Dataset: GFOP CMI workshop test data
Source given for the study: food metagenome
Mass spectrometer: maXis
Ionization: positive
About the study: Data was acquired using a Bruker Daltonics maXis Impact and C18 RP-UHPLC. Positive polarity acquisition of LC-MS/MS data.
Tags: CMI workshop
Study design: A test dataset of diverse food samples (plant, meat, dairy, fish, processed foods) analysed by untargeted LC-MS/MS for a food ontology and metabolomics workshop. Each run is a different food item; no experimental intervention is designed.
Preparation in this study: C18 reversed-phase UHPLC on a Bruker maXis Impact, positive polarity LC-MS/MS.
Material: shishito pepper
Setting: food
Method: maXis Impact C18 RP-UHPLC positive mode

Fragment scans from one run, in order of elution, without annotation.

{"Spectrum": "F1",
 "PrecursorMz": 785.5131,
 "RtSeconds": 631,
 "mz": [785.5154,762.5063,707.4627,660.5971,659.5994,657.4749,649.4092,603.5298,601.5147,599.5134,533.3343,475.2966,417.2404,185.0764,184.0714],
 "intensity": [1.00,0.04,0.02,0.04,0.08,0.03,0.03,0.02,0.03,0.06,0.03,0.04,0.03,0.03,0.15]}

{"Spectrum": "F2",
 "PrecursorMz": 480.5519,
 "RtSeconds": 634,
 "mz": [480.5505,310.3119,282.2889,215.2118,198.1875],
 "intensity": [1.00,0.10,0.05,0.04,0.07]}

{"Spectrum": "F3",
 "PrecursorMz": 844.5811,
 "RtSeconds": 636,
 "mz": [844.5829,563.3796,447.2886],
 "intensity": [1.00,0.05,0.04]}

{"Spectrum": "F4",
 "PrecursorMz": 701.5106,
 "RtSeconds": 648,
 "mz": [698.9531,698.4532,579.5093,578.5312,577.5145,576.5060,575.5048,574.4876,573.4846,384.3283,337.2699,314.2728,313.2725,263.2350,239.2343,201.0535,183.0427,151.1493,137.1341,123.1173,109.0999,95.0868],
 "intensity": [0.10,0.12,0.04,0.06,0.20,0.29,1.00,0.16,0.38,0.04,0.05,0.04,0.16,0.06,0.07,0.04,0.15,0.04,0.04,0.04,0.07,0.06]}

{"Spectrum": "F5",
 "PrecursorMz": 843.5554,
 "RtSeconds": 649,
 "mz": [843.5576,841.5794,841.0820,823.5506,821.0617,820.5546,765.4858,707.4575,649.3896,600.5087,599.4988,592.3809,591.3673,533.3273,475.2852,341.1921,339.2935,200.1196,87.0437],
 "intensity": [1.00,0.05,0.02,0.02,0.02,0.02,0.02,0.04,0.02,0.02,0.04,0.02,0.04,0.03,0.03,0.02,0.02,0.02,0.02]}

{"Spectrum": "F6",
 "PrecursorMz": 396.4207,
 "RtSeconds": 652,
 "mz": [396.4199,172.1678],
 "intensity": [1.00,0.12]}

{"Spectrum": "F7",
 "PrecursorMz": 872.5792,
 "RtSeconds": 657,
 "mz": [872.5757,870.6013,870.1024,849.5945,823.5518,766.5139,765.4979,707.4658,649.4177,647.4022,593.2798,591.3697,533.3297,475.2905,417.2427,359.2069,203.1256,200.1269,99.0850,87.0440],
 "intensity": [1.00,0.02,0.02,0.02,0.02,0.02,0.03,0.03,0.02,0.01,0.02,0.03,0.02,0.03,0.02,0.02,0.02,0.01,0.02,0.02]}

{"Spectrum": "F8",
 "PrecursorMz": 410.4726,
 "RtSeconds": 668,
 "mz": [410.4731,186.1883],
 "intensity": [1.00,0.03]}

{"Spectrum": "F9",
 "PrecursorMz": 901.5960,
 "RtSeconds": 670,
 "mz": [901.5970,899.6185,899.1197,824.5579,823.5359,765.5027,707.4540,649.4119,591.3783,475.2872,258.1627,157.1218,99.0796,87.0462],
 "intensity": [1.00,0.04,0.04,0.02,0.02,0.06,0.04,0.04,0.04,0.03,0.02,0.02,0.02,0.03]}

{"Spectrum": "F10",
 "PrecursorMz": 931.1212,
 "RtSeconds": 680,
 "mz": [931.1206,928.6348,928.1446,908.1279,707.4529,679.4482,649.4138,603.5399,600.5118,599.5052,597.4956,591.3709,577.5287,533.3273,475.2896,417.2385,339.1685,337.1617,200.1203,87.0442],
 "intensity": [1.00,0.02,0.02,0.02,0.04,0.02,0.03,0.02,0.03,0.05,0.03,0.03,0.02,0.03,0.04,0.02,0.03,0.03,0.04,0.02]}

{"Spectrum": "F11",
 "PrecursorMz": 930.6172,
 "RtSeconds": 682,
 "mz": [930.6208,765.5000,707.4569,649.4210,603.5270,599.5081,577.5094,533.3220,475.2897,417.2504,339.1691,337.1644,258.1644,203.1263,99.0826],
 "intensity": [1.00,0.03,0.03,0.03,0.02,0.06,0.04,0.03,0.04,0.04,0.03,0.05,0.02,0.03,0.03]}

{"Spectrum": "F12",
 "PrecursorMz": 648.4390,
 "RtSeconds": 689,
 "mz": [648.4400,645.4860,632.7538,621.4146,337.1053],
 "intensity": [1.00,0.03,0.03,0.05,0.23]}

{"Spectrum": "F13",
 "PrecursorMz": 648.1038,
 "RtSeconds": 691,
 "mz": [648.1062,632.7558,563.3737,438.2864,365.2238,337.1052],
 "intensity": [1.00,0.03,0.03,0.03,0.03,0.17]}

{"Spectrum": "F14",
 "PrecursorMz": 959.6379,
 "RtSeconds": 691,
 "mz": [959.6387,957.6600,901.7271,765.5021,707.4590,649.4304,591.3691,534.3375,533.3245,475.2890,87.0413],
 "intensity": [1.00,0.07,0.02,0.03,0.03,0.04,0.03,0.03,0.06,0.04,0.03]}

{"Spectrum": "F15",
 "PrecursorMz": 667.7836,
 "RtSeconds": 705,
 "mz": [667.7865,652.1048,651.7776,651.4327,389.2467],
 "intensity": [1.00,0.04,0.04,0.05,0.04]}

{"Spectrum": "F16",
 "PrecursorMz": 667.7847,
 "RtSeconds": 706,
 "mz": [667.7870,651.7767,651.4309,505.3290,467.8091,417.2472,313.1906],
 "intensity": [1.00,0.04,0.03,0.03,0.04,0.03,0.03]}

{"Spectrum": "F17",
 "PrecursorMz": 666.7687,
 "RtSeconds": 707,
 "mz": [666.7695,663.4587,651.7814,651.4476,409.2700],
 "intensity": [1.00,0.08,0.12,0.11,0.15]}

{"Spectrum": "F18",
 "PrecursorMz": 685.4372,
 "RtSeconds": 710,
 "mz": [685.4366],
 "intensity": [1.00]}

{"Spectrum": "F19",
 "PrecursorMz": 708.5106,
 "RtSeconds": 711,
 "mz": [706.4486,705.8080,705.4763,687.4807,665.4595,664.4548,663.4560,609.4102,608.3932,607.3923,553.3395,552.3325,551.3292,551.2571,497.2711,496.2669,495.2657,495.2100,440.2087,439.2045],
 "intensity": [0.03,0.04,0.04,0.06,0.08,0.44,0.78,0.10,0.41,1.00,0.06,0.40,0.91,0.07,0.03,0.16,0.72,0.05,0.04,0.12]}

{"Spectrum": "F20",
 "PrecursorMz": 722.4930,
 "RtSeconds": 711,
 "mz": [687.4432,686.4395,685.4369,664.4607,663.4514,608.3970,607.3914,597.4849,552.3312,551.3299,496.2682,495.2692,148.9975],
 "intensity": [0.02,0.29,1.00,0.03,0.06,0.04,0.11,0.02,0.04,0.08,0.02,0.07,0.03]}

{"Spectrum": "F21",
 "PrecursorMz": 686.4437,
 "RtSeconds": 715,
 "mz": [686.4464,683.4400,670.7911,533.3324,417.2447,394.2445],
 "intensity": [1.00,0.05,0.10,0.05,0.05,0.05]}

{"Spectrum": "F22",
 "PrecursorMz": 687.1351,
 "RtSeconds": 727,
 "mz": [687.1357,685.4373,621.4322,438.2865],
 "intensity": [1.00,0.18,0.03,0.05]}

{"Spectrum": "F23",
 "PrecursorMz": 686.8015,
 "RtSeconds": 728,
 "mz": [686.7982,617.5031,616.5002,615.4976,496.3317],
 "intensity": [1.00,0.04,0.10,0.17,0.03]}

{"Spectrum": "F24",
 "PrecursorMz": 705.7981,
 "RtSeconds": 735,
 "mz": [705.7969,703.4209,690.4587,394.2450],
 "intensity": [1.00,0.05,0.08,0.05]}

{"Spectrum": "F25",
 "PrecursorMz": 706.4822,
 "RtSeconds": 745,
 "mz": [706.8176,706.4840,706.1498,705.8029,705.4625],
 "intensity": [0.73,1.00,0.77,0.12,0.17]}

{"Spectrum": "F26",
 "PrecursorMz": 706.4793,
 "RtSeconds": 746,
 "mz": [706.4803,117.0897],
 "intensity": [1.00,0.04]}
